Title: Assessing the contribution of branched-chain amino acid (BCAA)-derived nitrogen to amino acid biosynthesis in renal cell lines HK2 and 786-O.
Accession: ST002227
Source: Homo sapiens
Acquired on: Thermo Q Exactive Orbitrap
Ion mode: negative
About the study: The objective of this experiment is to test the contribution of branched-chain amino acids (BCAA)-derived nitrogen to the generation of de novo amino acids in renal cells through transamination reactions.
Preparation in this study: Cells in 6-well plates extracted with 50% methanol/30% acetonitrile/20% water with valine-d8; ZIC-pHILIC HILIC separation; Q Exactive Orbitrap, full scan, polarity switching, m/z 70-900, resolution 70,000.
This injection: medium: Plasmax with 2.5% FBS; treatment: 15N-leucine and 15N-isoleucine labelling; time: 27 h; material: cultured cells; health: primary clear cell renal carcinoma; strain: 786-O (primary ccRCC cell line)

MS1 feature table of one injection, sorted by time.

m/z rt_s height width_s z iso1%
76.970 1451 1.6e5 12 - -
116.928 1452 2.4e5 8 - -
138.019 1454 5.9e5 13 - -
219.208 1454 4.9e4 36 - -
107.934 1456 5.2e5 6 - -
121.029 1459 6.2e5 48 - -
144.975 1459 4.6e5 19 - -
138.019 1460 5.6e5 5 - -
146.965 1466 6.3e5 14 - -
107.934 1468 5.7e5 14 - -
76.970 1472 1.5e5 5 - -
123.902 1473 7.6e5 22 - -
107.934 1474 5.5e5 12 - -
76.970 1482 1.7e5 10 - -
94.993 1482 1.1e5 12 - -
107.934 1483 4.7e5 9 - -
84.009 1485 3.9e5 14 - -
138.019 1486 5.5e5 13 - -
96.969 1489 2.2e5 23 - -
146.965 1490 6.9e5 17 - -
94.993 1490 1.1e5 8 - -
157.123 1491 8.6e5 12 - -
76.970 1496 1.5e5 5 - -
